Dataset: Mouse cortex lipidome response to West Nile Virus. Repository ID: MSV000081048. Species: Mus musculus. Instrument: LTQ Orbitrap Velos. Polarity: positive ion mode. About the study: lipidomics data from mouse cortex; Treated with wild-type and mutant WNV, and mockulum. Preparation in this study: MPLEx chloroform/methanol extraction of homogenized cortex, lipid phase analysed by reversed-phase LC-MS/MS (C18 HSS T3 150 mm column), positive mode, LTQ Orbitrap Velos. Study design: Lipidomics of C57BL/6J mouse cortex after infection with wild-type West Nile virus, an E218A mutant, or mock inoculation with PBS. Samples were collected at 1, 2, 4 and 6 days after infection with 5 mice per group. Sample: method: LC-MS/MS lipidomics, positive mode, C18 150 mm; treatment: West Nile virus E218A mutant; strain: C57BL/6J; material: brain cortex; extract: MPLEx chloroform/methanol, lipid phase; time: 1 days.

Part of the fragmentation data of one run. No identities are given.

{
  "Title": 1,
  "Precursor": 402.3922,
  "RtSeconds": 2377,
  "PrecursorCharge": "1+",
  "mzs": [118.041, 128.953, 135.039, 169.814, 253.917, 283.262, 328.008, 347.140, 379.034, 384.329],
  "intensities": [720, 344, 278, 135, 121, 1000, 120, 138, 123, 342]
}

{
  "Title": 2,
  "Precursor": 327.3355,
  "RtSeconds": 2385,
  "mzs": [98.984, 113.023, 164.920, 172.799, 174.992, 233.035, 266.984, 269.299, 320.101],
  "intensities": [1000, 41, 147, 42, 292, 96, 62, 41, 52]
}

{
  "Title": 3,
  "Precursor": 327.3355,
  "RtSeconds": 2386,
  "mzs": [175.059, 239.231, 244.925, 250.968, 253.272, 267.100, 281.324, 292.215, 309.235, 310.254],
  "intensities": [69, 43, 33, 1000, 34, 69, 286, 35, 174, 68]
}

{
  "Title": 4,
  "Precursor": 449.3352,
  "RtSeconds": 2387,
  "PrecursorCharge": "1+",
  "mzs": [291.131, 295.189, 325.142, 387.409, 389.256, 393.431, 404.244, 431.436, 432.313, 433.278],
  "intensities": [197, 126, 99, 180, 165, 113, 445, 1000, 118, 131]
}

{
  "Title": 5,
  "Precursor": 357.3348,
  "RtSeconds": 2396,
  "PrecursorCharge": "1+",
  "mzs": [115.038, 128.953, 241.811, 268.996, 285.009, 286.009, 287.006, 288.005, 299.864, 357.337],
  "intensities": [479, 173, 125, 113, 201, 145, 1000, 113, 100, 96]
}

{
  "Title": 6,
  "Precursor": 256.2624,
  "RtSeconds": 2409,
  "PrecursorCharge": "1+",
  "mzs": [116.106, 130.151, 181.944, 196.130, 200.169, 201.148, 202.120, 209.998, 238.128, 239.117],
  "intensities": [117, 279, 121, 193, 234, 105, 110, 107, 1000, 559]
}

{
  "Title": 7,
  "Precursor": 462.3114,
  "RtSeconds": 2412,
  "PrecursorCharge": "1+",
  "mzs": [124.929, 178.983, 207.008, 220.020, 236.213, 254.158, 256.197, 257.103, 444.296, 445.254],
  "intensities": [23, 55, 92, 277, 56, 367, 1000, 26, 476, 50]
}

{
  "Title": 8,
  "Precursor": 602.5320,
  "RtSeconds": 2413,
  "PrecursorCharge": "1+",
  "mzs": [319.238, 447.489, 467.456, 538.871, 539.566, 546.550, 557.470, 558.287, 584.339, 585.436],
  "intensities": [20, 35, 30, 64, 1000, 22, 544, 20, 77, 55]
}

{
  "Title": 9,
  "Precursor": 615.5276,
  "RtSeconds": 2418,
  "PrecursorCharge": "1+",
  "mzs": [326.363, 359.205, 427.293, 497.022, 517.534, 530.397, 559.312, 597.478, 598.545, 615.530],
  "intensities": [158, 183, 208, 201, 167, 158, 196, 484, 310, 1000]
}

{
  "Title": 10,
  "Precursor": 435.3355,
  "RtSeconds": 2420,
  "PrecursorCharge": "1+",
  "mzs": [210.948, 275.165, 276.169, 277.119, 320.888, 322.857, 323.876, 324.938, 417.304, 418.300],
  "intensities": [64, 54, 75, 72, 243, 1000, 98, 271, 203, 53]
}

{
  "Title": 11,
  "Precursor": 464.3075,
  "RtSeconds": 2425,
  "mzs": [125.015, 127.012, 181.059, 209.053, 222.085, 254.247, 256.263, 257.266, 446.299, 464.310],
  "intensities": [81, 389, 532, 478, 241, 222, 1000, 124, 162, 785]
}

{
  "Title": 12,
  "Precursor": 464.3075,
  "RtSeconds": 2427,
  "mzs": [208.986, 222.068, 236.250, 254.182, 256.243, 257.249, 419.313, 446.322, 447.400, 464.309],
  "intensities": [120, 268, 77, 407, 1000, 116, 232, 481, 104, 293]
}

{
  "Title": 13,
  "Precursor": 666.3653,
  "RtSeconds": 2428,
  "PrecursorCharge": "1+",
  "mzs": [215.142, 223.051, 271.205, 279.113, 335.176, 433.152, 453.122, 509.183, 565.246, 621.308],
  "intensities": [34, 54, 73, 91, 116, 55, 72, 428, 121, 1000]
}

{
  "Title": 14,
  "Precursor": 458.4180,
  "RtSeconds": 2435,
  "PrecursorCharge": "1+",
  "mzs": [156.098, 174.107, 325.289, 326.313, 375.314, 376.368, 440.387, 441.331, 442.318, 458.413],
  "intensities": [64, 517, 1000, 69, 70, 61, 104, 165, 139, 903]
}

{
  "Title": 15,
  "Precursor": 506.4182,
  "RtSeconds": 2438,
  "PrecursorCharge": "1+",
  "mzs": [155.196, 420.995, 446.311, 448.518, 461.319, 462.349, 463.391, 488.371, 489.368, 489.989],
  "intensities": [91, 111, 99, 137, 510, 104, 81, 1000, 415, 121]
}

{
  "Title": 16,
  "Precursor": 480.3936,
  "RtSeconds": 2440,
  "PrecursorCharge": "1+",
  "mzs": [417.496, 421.320, 434.359, 435.315, 436.490, 462.447, 463.442],
  "intensities": [12, 11, 196, 1000, 19, 52, 12]
}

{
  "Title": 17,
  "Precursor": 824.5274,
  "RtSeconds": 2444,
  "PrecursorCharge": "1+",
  "mzs": [125.000, 167.979, 184.073, 219.173, 220.177, 294.314, 389.205, 392.291, 480.242, 568.235],
  "intensities": [72, 177, 1000, 79, 61, 712, 141, 331, 53, 76]
}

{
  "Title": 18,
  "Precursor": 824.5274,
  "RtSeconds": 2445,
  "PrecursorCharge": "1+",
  "mzs": [183.959, 392.382, 587.377, 588.407, 606.374, 626.439, 765.518, 781.620, 788.545, 806.522],
  "intensities": [80, 383, 110, 105, 90, 79, 117, 109, 100, 1000]
}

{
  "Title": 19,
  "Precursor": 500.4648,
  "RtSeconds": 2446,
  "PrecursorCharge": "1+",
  "mzs": [312.242, 383.876, 415.215, 423.469, 437.448, 455.442, 469.365, 482.295, 483.408, 500.460],
  "intensities": [19, 20, 21, 20, 921, 1000, 37, 80, 241, 63]
}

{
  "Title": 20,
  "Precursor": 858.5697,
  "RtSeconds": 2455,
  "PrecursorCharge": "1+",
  "mzs": [109.101, 110.021, 120.966, 184.073, 207.997, 651.532, 673.514, 752.603, 760.452, 771.484],
  "intensities": [19, 40, 183, 91, 1000, 174, 354, 20, 19, 56]
}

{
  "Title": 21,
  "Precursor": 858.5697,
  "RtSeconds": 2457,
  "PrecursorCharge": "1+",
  "mzs": [207.950, 509.259, 651.600, 673.531, 690.564, 760.585, 771.532, 773.565, 840.475, 858.567],
  "intensities": [112, 32, 156, 1000, 33, 100, 427, 29, 46, 65]
}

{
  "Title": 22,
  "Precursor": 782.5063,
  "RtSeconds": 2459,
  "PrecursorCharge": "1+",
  "mzs": [146.982, 184.073, 203.142, 219.173, 260.163, 303.169, 346.175, 641.513],
  "intensities": [11, 185, 11, 1000, 509, 206, 309, 10]
}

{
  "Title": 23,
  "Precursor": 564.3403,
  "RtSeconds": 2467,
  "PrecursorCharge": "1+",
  "mzs": [219.174, 260.164, 303.169, 346.175],
  "intensities": [1000, 315, 13, 250]
}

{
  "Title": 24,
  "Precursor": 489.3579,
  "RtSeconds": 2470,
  "mzs": [205.984, 208.002, 350.323, 351.307, 388.226, 406.254, 436.318, 471.330, 472.302, 473.298],
  "intensities": [48, 57, 338, 22, 72, 252, 24, 635, 1000, 129]
}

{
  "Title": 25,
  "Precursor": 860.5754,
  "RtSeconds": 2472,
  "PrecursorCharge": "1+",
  "mzs": [207.980, 652.732, 653.807, 674.523, 675.545, 762.647, 772.746, 773.529, 817.484, 842.583],
  "intensities": [179, 113, 166, 157, 1000, 165, 137, 723, 110, 302]
}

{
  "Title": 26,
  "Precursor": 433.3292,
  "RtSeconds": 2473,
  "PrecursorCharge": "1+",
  "mzs": [85.042, 99.129, 127.018, 141.030, 275.022, 289.060, 293.120, 307.082, 320.942, 322.898],
  "intensities": [156, 110, 430, 502, 854, 1000, 155, 132, 194, 128]
}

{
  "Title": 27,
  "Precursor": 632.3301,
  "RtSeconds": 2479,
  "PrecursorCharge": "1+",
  "mzs": [344.319, 515.433, 545.504, 547.080, 562.219, 572.603, 576.313, 613.437, 614.526, 615.318],
  "intensities": [252, 323, 213, 1000, 320, 329, 413, 314, 731, 268]
}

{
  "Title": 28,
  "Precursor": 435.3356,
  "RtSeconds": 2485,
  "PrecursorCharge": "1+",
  "mzs": [98.984, 128.952, 149.023, 150.026, 154.122, 171.149, 208.952, 210.949, 212.946, 322.917],
  "intensities": [1000, 19, 29, 27, 127, 131, 61, 193, 50, 19]
}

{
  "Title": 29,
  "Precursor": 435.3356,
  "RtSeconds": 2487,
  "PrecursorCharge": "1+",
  "mzs": [127.058, 141.066, 276.238, 277.178, 290.204, 291.168, 320.900, 322.913, 324.878, 417.354],
  "intensities": [150, 155, 136, 234, 180, 232, 342, 1000, 375, 145]
}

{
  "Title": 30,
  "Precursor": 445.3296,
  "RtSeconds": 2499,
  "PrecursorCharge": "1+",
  "mzs": [139.128, 141.081, 206.126, 289.214, 307.146, 359.874, 362.343, 427.276, 428.328, 429.324],
  "intensities": [181, 130, 135, 203, 360, 98, 399, 187, 1000, 275]
}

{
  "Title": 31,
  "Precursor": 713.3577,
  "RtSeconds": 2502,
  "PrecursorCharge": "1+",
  "mzs": [588.606, 614.779, 615.634, 627.971, 628.903, 650.347, 668.568, 673.994, 684.434, 695.850],
  "intensities": [209, 366, 675, 487, 234, 1000, 270, 210, 273, 747]
}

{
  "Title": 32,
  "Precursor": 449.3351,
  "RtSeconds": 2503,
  "mzs": [155.016, 185.157, 257.146, 291.085, 305.347, 363.930, 373.036, 387.329, 391.431, 431.348],
  "intensities": [129, 105, 169, 117, 105, 136, 124, 144, 130, 1000]
}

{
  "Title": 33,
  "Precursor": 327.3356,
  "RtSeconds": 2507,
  "mzs": [95.085, 98.984, 109.102, 128.955, 133.085, 164.921, 174.992, 233.036, 250.999, 327.340],
  "intensities": [49, 1000, 46, 51, 48, 122, 328, 88, 46, 190]
}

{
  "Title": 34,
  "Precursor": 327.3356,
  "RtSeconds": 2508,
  "mzs": [175.030, 239.213, 244.848, 251.018, 252.049, 267.175, 271.201, 281.339, 291.282, 309.269],
  "intensities": [59, 44, 35, 1000, 30, 120, 27, 277, 117, 144]
}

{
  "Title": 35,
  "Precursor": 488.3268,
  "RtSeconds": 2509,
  "mzs": [220.068, 262.314, 264.258, 280.294, 282.239, 350.336, 406.388, 470.316, 471.353, 472.344],
  "intensities": [355, 113, 139, 317, 1000, 178, 113, 543, 465, 580]
}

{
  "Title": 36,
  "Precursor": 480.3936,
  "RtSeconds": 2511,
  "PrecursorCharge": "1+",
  "mzs": [339.413, 395.026, 417.385, 420.334, 422.375, 423.132, 434.263, 435.315, 462.318, 463.253],
  "intensities": [28, 13, 16, 12, 12, 16, 220, 1000, 62, 58]
}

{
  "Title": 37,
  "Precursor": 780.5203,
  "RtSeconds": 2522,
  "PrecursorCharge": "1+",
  "mzs": [183.969, 302.191, 570.427, 604.472, 621.595, 639.538, 693.538, 695.325, 762.670, 763.612],
  "intensities": [1000, 52, 49, 38, 58, 585, 64, 58, 181, 103]
}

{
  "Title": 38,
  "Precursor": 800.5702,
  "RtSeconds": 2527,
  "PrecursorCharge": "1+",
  "mzs": [184.023, 341.306, 659.564, 741.659, 757.514, 758.298, 782.545, 783.212, 791.120, 792.096],
  "intensities": [170, 28, 53, 90, 97, 23, 1000, 30, 25, 28]
}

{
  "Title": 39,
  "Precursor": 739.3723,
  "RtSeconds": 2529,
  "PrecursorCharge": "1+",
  "mzs": [619.673, 640.656, 641.695, 678.566, 680.556, 681.531, 693.462, 694.442, 720.576, 721.651],
  "intensities": [341, 244, 354, 185, 216, 197, 273, 216, 567, 1000]
}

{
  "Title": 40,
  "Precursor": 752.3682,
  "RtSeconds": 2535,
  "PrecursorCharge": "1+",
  "mzs": [327.865, 610.551, 611.571, 653.584, 654.563, 667.217, 733.537, 734.518, 735.586, 743.391],
  "intensities": [459, 313, 794, 1000, 260, 251, 312, 325, 233, 220]
}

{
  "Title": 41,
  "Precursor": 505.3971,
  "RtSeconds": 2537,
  "mzs": [221.096, 403.472, 433.472, 442.254, 445.299, 460.462, 463.265, 473.375, 487.375, 488.355],
  "intensities": [32, 36, 39, 32, 47, 61, 34, 51, 1000, 153]
}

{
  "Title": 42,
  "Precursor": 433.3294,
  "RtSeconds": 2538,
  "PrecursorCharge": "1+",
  "mzs": [85.069, 127.048, 141.097, 148.973, 275.105, 289.080, 293.172, 307.187, 320.884, 322.884],
  "intensities": [131, 404, 487, 104, 949, 1000, 159, 131, 413, 373]
}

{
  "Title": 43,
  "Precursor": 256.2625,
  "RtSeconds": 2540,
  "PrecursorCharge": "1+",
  "mzs": [88.121, 102.064, 153.099, 158.084, 179.129, 185.118, 202.238, 214.110, 238.121, 239.295],
  "intensities": [355, 179, 166, 173, 320, 216, 117, 862, 706, 1000]
}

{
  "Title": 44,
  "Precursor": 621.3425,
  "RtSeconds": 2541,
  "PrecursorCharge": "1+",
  "mzs": [161.051, 224.977, 228.961, 238.969, 281.147, 337.173, 351.176, 415.162, 565.266, 621.343],
  "intensities": [33, 117, 70, 100, 33, 101, 36, 667, 189, 1000]
}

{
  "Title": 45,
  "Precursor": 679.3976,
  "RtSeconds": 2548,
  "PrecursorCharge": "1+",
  "mzs": [340.196, 594.144, 618.712, 621.436, 622.215, 635.339, 647.859, 660.755, 661.517, 662.586],
  "intensities": [77, 56, 69, 1000, 52, 45, 46, 114, 99, 154]
}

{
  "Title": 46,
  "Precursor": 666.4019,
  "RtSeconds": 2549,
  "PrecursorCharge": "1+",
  "mzs": [147.117, 223.051, 227.200, 271.204, 279.114, 335.175, 433.152, 453.121, 509.183, 621.308],
  "intensities": [84, 266, 172, 118, 234, 74, 348, 233, 542, 1000]
}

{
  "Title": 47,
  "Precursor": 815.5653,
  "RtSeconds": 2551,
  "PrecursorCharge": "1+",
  "mzs": [437.147, 465.198, 466.433, 606.455, 674.562, 717.554, 735.262, 772.740, 797.658, 815.559],
  "intensities": [77, 172, 64, 85, 86, 115, 73, 85, 107, 1000]
}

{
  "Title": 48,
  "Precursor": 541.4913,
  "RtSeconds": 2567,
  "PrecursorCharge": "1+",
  "mzs": [201.052, 453.415, 455.996, 478.429, 481.280, 483.183, 496.423, 505.429, 523.492, 524.406],
  "intensities": [132, 115, 247, 230, 143, 164, 417, 98, 822, 1000]
}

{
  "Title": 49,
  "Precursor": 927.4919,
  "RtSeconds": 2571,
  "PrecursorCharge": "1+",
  "mzs": [286.880, 287.942, 509.190, 599.279, 663.503, 666.596, 671.268, 839.456, 840.521, 909.593],
  "intensities": [1000, 18, 18, 24, 131, 24, 59, 42, 40, 28]
}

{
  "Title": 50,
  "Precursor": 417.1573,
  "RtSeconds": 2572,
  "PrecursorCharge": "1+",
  "mzs": [158.926, 215.029, 223.104, 228.976, 271.180, 279.082, 304.953, 335.137, 361.050, 399.285],
  "intensities": [45, 217, 132, 131, 49, 512, 204, 548, 1000, 177]
}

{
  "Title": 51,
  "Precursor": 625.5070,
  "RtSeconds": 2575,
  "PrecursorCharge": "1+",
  "mzs": [211.181, 239.180, 267.226, 313.252, 314.256, 315.295, 339.353, 341.315, 368.301, 607.568],
  "intensities": [340, 413, 250, 1000, 855, 875, 244, 853, 256, 329]
}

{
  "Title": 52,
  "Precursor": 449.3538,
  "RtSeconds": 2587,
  "mzs": [85.079, 140.972, 142.053, 143.110, 290.177, 291.230, 307.178, 308.243, 309.193, 431.330],
  "intensities": [250, 812, 609, 251, 491, 656, 279, 1000, 906, 543]
}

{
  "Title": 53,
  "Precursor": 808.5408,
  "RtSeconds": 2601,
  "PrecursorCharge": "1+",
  "mzs": [183.983, 339.268, 385.379, 623.513, 649.644, 665.586, 666.841, 667.592, 710.659, 790.500],
  "intensities": [415, 76, 114, 1000, 67, 50, 113, 574, 88, 108]
}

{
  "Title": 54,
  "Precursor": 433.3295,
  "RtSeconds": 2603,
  "mzs": [98.984, 149.023, 208.069, 208.952, 210.949, 212.947, 320.918, 322.914, 350.241, 416.288],
  "intensities": [1000, 286, 69, 180, 245, 25, 41, 31, 103, 95]
}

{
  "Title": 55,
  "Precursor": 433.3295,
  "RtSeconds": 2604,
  "mzs": [140.983, 148.942, 210.877, 275.090, 289.011, 318.851, 320.880, 322.875, 350.241, 416.347],
  "intensities": [92, 116, 105, 244, 231, 121, 1000, 666, 92, 127]
}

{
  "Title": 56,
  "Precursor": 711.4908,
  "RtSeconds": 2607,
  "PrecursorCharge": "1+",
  "mzs": [119.085, 213.801, 251.253, 262.252, 263.255, 264.258, 281.264, 323.285, 347.254, 348.259],
  "intensities": [238, 50, 105, 1000, 969, 300, 99, 53, 70, 57]
}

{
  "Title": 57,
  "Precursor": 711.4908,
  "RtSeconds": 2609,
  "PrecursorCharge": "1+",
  "mzs": [263.285, 264.297, 529.876, 530.665, 531.619, 548.476, 613.698, 692.979, 693.833, 694.443],
  "intensities": [445, 249, 398, 1000, 313, 264, 342, 189, 230, 492]
}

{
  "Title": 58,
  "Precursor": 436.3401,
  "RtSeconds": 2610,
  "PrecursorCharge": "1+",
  "mzs": [98.984, 149.023, 154.122, 155.125, 171.148, 172.151, 210.950, 212.947, 251.046, 350.757],
  "intensities": [1000, 112, 182, 109, 238, 77, 121, 85, 86, 35]
}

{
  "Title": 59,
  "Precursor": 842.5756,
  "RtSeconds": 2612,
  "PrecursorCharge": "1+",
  "mzs": [184.071, 524.398, 622.357, 623.318, 648.489, 662.499, 755.576, 806.590, 824.566, 842.577],
  "intensities": [146, 75, 1000, 54, 54, 362, 52, 130, 506, 274]
}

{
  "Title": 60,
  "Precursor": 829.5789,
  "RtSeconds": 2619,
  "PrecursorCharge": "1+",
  "mzs": [184.051, 203.130, 219.075, 573.396, 688.638, 728.256, 770.605, 785.594, 786.625, 811.792],
  "intensities": [65, 81, 1000, 34, 102, 38, 84, 33, 88, 43]
}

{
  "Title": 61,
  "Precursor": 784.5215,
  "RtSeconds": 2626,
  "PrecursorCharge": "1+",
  "mzs": [124.999, 163.111, 184.073, 203.142, 219.173, 220.177, 260.164, 261.169, 347.179, 686.421],
  "intensities": [43, 40, 1000, 115, 327, 154, 81, 38, 28, 36]
}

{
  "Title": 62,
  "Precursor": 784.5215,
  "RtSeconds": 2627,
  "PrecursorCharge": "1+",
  "mzs": [435.268, 437.356, 518.284, 643.663, 686.608, 725.473, 728.418, 740.475, 766.397, 784.516],
  "intensities": [233, 325, 207, 233, 243, 321, 175, 253, 306, 1000]
}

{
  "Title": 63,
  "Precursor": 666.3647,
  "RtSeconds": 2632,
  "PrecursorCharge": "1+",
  "mzs": [215.143, 223.053, 271.205, 279.114, 335.176, 433.152, 453.119, 509.183, 565.246, 621.308],
  "intensities": [34, 40, 60, 98, 120, 80, 69, 418, 117, 1000]
}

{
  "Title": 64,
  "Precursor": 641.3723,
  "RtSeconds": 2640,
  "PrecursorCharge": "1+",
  "mzs": [251.085, 267.259, 341.351, 359.429, 365.278, 488.433, 578.837, 579.539, 623.436, 624.328],
  "intensities": [398, 390, 630, 434, 828, 587, 535, 529, 1000, 421]
}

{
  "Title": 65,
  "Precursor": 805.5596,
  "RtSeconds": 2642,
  "mzs": [219.181, 241.134, 370.136, 588.354],
  "intensities": [10, 98, 498, 1000]
}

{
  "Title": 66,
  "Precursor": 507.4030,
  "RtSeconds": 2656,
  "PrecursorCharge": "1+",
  "mzs": [291.357, 293.235, 304.198, 339.187, 446.443, 465.309, 489.695],
  "intensities": [368, 1000, 577, 286, 578, 185, 490]
}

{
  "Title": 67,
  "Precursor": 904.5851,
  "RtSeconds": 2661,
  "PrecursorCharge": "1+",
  "mzs": [286.950, 287.910, 313.303, 599.458, 600.310, 640.600, 648.292, 719.651, 859.591, 886.500],
  "intensities": [705, 115, 30, 1000, 26, 41, 36, 29, 28, 25]
}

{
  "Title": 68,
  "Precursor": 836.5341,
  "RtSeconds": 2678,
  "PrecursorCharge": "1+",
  "mzs": [442.351, 558.608, 568.379, 651.683, 674.292, 699.601, 702.485, 749.876, 804.737, 818.758],
  "intensities": [242, 141, 116, 1000, 141, 197, 290, 296, 178, 130]
}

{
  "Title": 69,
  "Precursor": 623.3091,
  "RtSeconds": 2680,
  "mzs": [167.073, 185.073, 201.106, 225.054, 227.159, 239.135, 293.258, 311.319, 313.252, 367.401],
  "intensities": [79, 95, 74, 69, 65, 144, 68, 70, 1000, 145]
}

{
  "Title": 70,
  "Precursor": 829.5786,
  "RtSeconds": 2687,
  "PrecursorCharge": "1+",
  "mzs": [219.199, 504.374, 644.700, 688.623, 739.432, 742.857, 744.240, 766.663, 786.743, 811.466],
  "intensities": [1000, 178, 192, 691, 204, 257, 218, 142, 542, 516]
}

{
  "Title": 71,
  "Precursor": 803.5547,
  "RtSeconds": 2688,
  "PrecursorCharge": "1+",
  "mzs": [120.965, 125.000, 164.008, 184.073, 185.076, 608.961, 644.470, 662.482, 680.509, 760.467],
  "intensities": [97, 38, 53, 1000, 88, 40, 235, 259, 37, 37]
}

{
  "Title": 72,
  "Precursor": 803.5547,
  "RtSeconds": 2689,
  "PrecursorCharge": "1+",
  "mzs": [184.040, 438.345, 520.367, 661.533, 662.688, 680.495, 742.578, 743.363, 760.590, 785.467],
  "intensities": [51, 49, 57, 66, 141, 76, 190, 51, 424, 1000]
}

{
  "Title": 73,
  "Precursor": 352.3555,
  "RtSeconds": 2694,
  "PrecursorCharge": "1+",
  "mzs": [123.010, 295.928, 299.334, 335.155, 352.357],
  "intensities": [21, 34, 253, 26, 1000]
}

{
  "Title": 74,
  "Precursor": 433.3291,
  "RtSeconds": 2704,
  "mzs": [141.174, 210.836, 275.209, 292.882, 305.196, 319.105, 320.965, 322.056, 322.893, 415.383],
  "intensities": [136, 138, 180, 120, 103, 172, 1000, 318, 952, 650]
}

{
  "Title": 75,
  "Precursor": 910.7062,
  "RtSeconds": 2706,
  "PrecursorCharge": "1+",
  "mzs": [282.930, 284.236, 626.570, 628.714, 648.573, 649.539, 650.529, 725.617, 825.543, 892.667],
  "intensities": [164, 77, 81, 87, 442, 417, 1000, 195, 85, 105]
}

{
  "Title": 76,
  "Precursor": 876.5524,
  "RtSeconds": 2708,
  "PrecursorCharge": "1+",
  "mzs": [623.601, 662.353, 691.663, 788.311, 789.464, 791.683, 817.570, 833.777, 858.469, 876.544],
  "intensities": [143, 116, 599, 109, 1000, 203, 198, 163, 809, 850]
}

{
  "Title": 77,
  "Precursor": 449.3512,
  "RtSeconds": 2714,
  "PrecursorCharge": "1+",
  "mzs": [85.049, 99.067, 141.035, 142.065, 143.073, 289.107, 290.112, 291.116, 308.215, 309.273],
  "intensities": [146, 130, 572, 414, 132, 316, 800, 1000, 104, 134]
}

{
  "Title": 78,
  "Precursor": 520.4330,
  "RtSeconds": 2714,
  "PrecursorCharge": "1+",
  "mzs": [191.188, 344.240, 418.320, 447.426, 448.885, 475.334, 485.345, 488.402, 502.371, 503.343],
  "intensities": [118, 189, 147, 146, 206, 523, 121, 106, 938, 1000]
}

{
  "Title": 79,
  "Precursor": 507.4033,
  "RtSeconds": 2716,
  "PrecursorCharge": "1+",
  "mzs": [137.142, 253.057, 377.364, 444.422, 447.411, 462.490, 477.438, 489.480, 490.352, 507.402],
  "intensities": [34, 57, 38, 50, 45, 66, 56, 529, 131, 1000]
}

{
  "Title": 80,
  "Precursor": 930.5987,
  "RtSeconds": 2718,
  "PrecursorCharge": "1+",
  "mzs": [286.915, 287.931, 339.332, 625.537, 626.307, 647.303, 666.616, 843.566, 912.503, 930.595],
  "intensities": [569, 84, 24, 1000, 32, 31, 45, 44, 30, 232]
}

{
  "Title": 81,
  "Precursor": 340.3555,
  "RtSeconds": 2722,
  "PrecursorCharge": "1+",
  "mzs": [95.086, 111.092, 112.062, 113.114, 121.095, 139.994, 163.946, 266.273, 286.128, 322.300],
  "intensities": [125, 567, 307, 91, 520, 125, 375, 1000, 319, 66]
}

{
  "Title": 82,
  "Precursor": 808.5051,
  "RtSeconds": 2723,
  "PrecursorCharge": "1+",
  "mzs": [184.068, 241.091, 371.239, 589.408, 590.397, 623.588, 667.664, 710.590, 765.475, 790.545],
  "intensities": [370, 78, 193, 146, 89, 1000, 279, 215, 170, 251]
}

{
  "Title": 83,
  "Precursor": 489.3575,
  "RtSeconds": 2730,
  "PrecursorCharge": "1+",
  "mzs": [206.079, 208.033, 350.322, 351.346, 388.331, 406.282, 407.395, 471.372, 472.319, 473.330],
  "intensities": [29, 46, 321, 65, 85, 190, 50, 564, 1000, 193]
}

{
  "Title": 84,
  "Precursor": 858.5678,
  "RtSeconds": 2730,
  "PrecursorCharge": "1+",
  "mzs": [110.021, 120.966, 184.072, 207.997, 209.001, 210.001, 650.520, 651.529, 673.510, 747.413],
  "intensities": [51, 208, 123, 1000, 78, 34, 34, 117, 311, 32]
}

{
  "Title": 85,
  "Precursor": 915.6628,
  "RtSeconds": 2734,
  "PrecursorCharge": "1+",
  "mzs": [469.287, 651.735, 730.821, 818.574, 829.657, 847.218, 857.057, 871.660, 883.745, 897.332],
  "intensities": [468, 146, 233, 470, 864, 521, 453, 253, 384, 1000]
}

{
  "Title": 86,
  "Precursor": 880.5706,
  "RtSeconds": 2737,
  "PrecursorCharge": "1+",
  "mzs": [184.000, 184.979, 186.002, 478.209, 570.404, 695.576, 697.611, 782.777, 793.494, 862.529],
  "intensities": [1000, 242, 99, 15, 32, 57, 13, 23, 271, 28]
}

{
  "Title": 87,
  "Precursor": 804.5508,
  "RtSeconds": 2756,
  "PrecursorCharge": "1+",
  "mzs": [183.943, 388.075, 550.326, 568.387, 621.496, 658.766, 663.560, 717.495, 761.663, 786.625],
  "intensities": [1000, 20, 11, 30, 11, 11, 146, 30, 29, 233]
}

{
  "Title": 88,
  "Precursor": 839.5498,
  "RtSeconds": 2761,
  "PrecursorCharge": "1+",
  "mzs": [351.708, 388.167, 590.040, 652.612, 654.651, 741.790, 759.634, 781.529, 803.625, 831.401],
  "intensities": [519, 497, 355, 1000, 562, 454, 343, 387, 370, 516]
}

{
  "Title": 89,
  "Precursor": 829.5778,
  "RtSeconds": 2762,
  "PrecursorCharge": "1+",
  "mzs": [219.051, 651.662, 673.551, 674.288, 688.547, 706.640, 742.608, 770.667, 786.552, 811.666],
  "intensities": [24, 55, 1000, 30, 51, 23, 99, 47, 116, 105]
}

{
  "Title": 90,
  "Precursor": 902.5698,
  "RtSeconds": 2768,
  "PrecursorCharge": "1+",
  "mzs": [599.301, 717.511, 719.595, 726.467, 815.405, 816.425, 817.624, 842.575, 843.546, 884.405],
  "intensities": [112, 229, 172, 223, 1000, 327, 378, 101, 417, 219]
}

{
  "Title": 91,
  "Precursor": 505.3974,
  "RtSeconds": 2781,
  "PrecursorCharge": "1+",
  "mzs": [205.123, 345.203, 357.213, 432.424, 459.310, 460.461, 473.398, 475.310, 487.513, 505.401],
  "intensities": [112, 105, 81, 102, 232, 941, 712, 87, 494, 1000]
}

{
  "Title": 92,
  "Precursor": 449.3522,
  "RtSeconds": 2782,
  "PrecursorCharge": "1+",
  "mzs": [85.060, 141.126, 142.070, 143.140, 289.172, 290.100, 291.155, 308.168, 309.210, 431.445],
  "intensities": [141, 698, 290, 136, 373, 1000, 963, 114, 151, 284]
}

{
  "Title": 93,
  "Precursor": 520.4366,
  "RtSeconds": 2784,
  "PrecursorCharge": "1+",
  "mzs": [430.156, 435.061, 436.068, 447.404, 457.245, 460.413, 475.320, 485.130, 502.526, 503.345],
  "intensities": [88, 110, 130, 116, 124, 188, 423, 111, 584, 1000]
}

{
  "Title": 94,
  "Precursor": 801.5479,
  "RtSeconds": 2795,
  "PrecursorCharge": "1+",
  "mzs": [352.388, 584.507, 618.457, 668.260, 711.573, 730.972, 742.535, 758.832, 783.753, 801.542],
  "intensities": [75, 64, 65, 145, 69, 106, 229, 66, 396, 1000]
}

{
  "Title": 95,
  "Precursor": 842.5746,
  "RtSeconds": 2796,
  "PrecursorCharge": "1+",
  "mzs": [538.399, 624.638, 625.623, 688.734, 744.744, 757.858, 779.600, 783.562, 810.726, 824.544],
  "intensities": [164, 418, 367, 170, 256, 327, 162, 1000, 146, 483]
}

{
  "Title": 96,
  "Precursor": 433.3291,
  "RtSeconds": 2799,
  "mzs": [98.984, 100.988, 149.023, 208.952, 210.949, 212.947, 320.918, 322.915],
  "intensities": [1000, 13, 13, 203, 253, 37, 41, 24]
}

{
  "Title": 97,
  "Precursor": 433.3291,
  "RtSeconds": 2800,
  "mzs": [99.088, 210.962, 275.128, 319.102, 320.967, 322.018, 322.874, 324.061, 415.324, 416.242],
  "intensities": [38, 147, 31, 35, 1000, 177, 782, 89, 156, 38]
}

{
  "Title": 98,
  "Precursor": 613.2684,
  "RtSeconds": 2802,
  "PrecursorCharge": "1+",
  "mzs": [239.162, 283.204, 327.263, 339.936, 355.214, 357.093, 358.098, 594.283, 596.134, 596.979],
  "intensities": [397, 13, 11, 182, 15, 26, 13, 31, 1000, 21]
}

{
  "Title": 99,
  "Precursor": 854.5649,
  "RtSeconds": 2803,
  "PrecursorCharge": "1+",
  "mzs": [183.934, 526.333, 568.334, 669.590, 767.441, 768.148, 794.559],
  "intensities": [1000, 30, 41, 11, 370, 19, 10]
}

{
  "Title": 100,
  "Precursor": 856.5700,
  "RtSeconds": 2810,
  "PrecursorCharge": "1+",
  "mzs": [183.980, 184.967, 185.947, 207.867, 528.180, 649.513, 671.497, 689.555, 758.597, 769.465],
  "intensities": [861, 148, 61, 123, 30, 240, 1000, 41, 161, 569]
}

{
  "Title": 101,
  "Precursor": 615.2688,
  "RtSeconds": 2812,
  "mzs": [239.150, 240.195, 241.190, 339.999, 341.080, 341.971, 569.434, 570.308, 597.450, 598.211],
  "intensities": [210, 38, 105, 51, 38, 112, 57, 735, 186, 1000]
}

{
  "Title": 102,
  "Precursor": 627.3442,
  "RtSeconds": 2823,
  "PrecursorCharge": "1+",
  "mzs": [204.174, 227.078, 287.131, 307.363, 339.339, 340.215, 341.260, 424.323, 498.301, 571.590],
  "intensities": [50, 75, 70, 73, 348, 361, 1000, 73, 93, 63]
}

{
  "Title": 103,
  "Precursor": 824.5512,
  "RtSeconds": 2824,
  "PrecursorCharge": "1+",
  "mzs": [184.073, 194.215, 218.018, 341.307, 386.158, 389.205, 519.466, 641.505, 770.098, 800.801],
  "intensities": [1000, 59, 117, 76, 64, 77, 51, 176, 50, 68]
}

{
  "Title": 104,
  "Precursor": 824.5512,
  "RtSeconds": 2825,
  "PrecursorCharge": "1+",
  "mzs": [386.172, 605.400, 606.460, 618.344, 683.420, 737.593, 765.652, 768.407, 781.568, 806.508],
  "intensities": [266, 325, 524, 238, 622, 224, 1000, 225, 501, 973]
}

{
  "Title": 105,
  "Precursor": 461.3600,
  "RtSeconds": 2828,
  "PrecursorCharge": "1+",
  "mzs": [83.116, 85.068, 99.099, 141.031, 155.001, 288.330, 289.109, 303.054, 307.170, 321.287],
  "intensities": [51, 220, 200, 775, 428, 74, 1000, 642, 481, 363]
}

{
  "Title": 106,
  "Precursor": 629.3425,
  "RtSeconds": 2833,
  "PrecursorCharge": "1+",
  "mzs": [200.126, 306.926, 341.408, 342.364, 345.146, 393.182, 543.954, 555.634, 583.575, 599.310],
  "intensities": [361, 335, 472, 1000, 516, 502, 500, 343, 342, 365]
}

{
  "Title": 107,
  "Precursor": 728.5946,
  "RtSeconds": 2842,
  "mzs": [184.073, 252.267, 253.271, 264.268, 265.271, 266.274, 547.526, 548.530, 550.544, 566.539],
  "intensities": [365, 162, 156, 1000, 1000, 384, 140, 396, 96, 104]
}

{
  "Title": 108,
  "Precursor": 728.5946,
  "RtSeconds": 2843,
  "mzs": [264.292, 536.588, 546.544, 547.519, 548.600, 549.711, 550.638, 564.717, 565.560, 566.562],
  "intensities": [49, 43, 170, 511, 1000, 54, 70, 66, 159, 458]
}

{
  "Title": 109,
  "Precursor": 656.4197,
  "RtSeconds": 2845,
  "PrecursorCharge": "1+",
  "mzs": [443.176, 499.238, 555.301, 611.363],
  "intensities": [48, 1000, 636, 140]
}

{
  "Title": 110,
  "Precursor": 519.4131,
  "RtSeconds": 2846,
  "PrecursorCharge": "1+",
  "mzs": [185.014, 235.241, 447.454, 457.356, 459.321, 463.475, 474.335, 501.368, 502.456, 511.002],
  "intensities": [56, 50, 78, 57, 82, 85, 268, 1000, 154, 91]
}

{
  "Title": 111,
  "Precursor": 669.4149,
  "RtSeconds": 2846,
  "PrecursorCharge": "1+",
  "mzs": [169.980, 292.134, 311.352, 377.354, 482.146, 572.670, 650.591, 651.475, 652.425, 659.875],
  "intensities": [292, 308, 1000, 429, 247, 357, 390, 597, 315, 456]
}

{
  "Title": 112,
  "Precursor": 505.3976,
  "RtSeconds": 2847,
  "mzs": [282.144, 342.414, 407.673, 442.494, 443.519, 462.248, 469.368, 473.420, 487.469, 488.389],
  "intensities": [145, 89, 104, 107, 168, 178, 117, 123, 1000, 280]
}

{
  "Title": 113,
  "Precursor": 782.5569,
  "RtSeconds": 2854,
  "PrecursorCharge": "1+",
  "mzs": [184.052, 185.085, 186.092, 207.919, 564.409, 641.620, 684.692, 723.544, 739.512, 764.584],
  "intensities": [1000, 224, 109, 27, 41, 144, 39, 221, 73, 56]
}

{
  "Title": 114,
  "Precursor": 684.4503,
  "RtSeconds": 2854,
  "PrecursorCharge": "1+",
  "mzs": [149.044, 221.083, 225.042, 285.008, 341.016, 355.069, 359.027, 429.087, 499.237, 555.300],
  "intensities": [295, 401, 235, 159, 574, 511, 796, 351, 1000, 644]
}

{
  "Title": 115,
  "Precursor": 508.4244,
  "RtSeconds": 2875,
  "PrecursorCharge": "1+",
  "mzs": [432.389, 434.207, 445.344, 447.070, 449.700, 453.263, 462.351, 463.350, 490.452, 491.418],
  "intensities": [27, 28, 90, 32, 41, 32, 211, 1000, 105, 30]
}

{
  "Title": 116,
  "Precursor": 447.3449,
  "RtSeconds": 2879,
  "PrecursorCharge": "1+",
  "mzs": [85.049, 141.040, 148.952, 207.154, 208.034, 288.353, 289.141, 307.239, 364.342, 430.332],
  "intensities": [115, 577, 145, 23, 32, 109, 1000, 267, 61, 104]
}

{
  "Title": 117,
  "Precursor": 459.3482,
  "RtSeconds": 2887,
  "mzs": [170.089, 206.006, 207.109, 254.262, 320.387, 376.251, 377.306, 441.123, 442.307, 443.291],
  "intensities": [87, 179, 45, 66, 49, 629, 65, 24, 1000, 165]
}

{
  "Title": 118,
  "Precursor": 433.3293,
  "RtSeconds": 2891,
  "mzs": [98.984, 100.988, 168.138, 208.952, 210.949, 212.946, 320.919, 322.915],
  "intensities": [1000, 11, 10, 242, 310, 39, 54, 50]
}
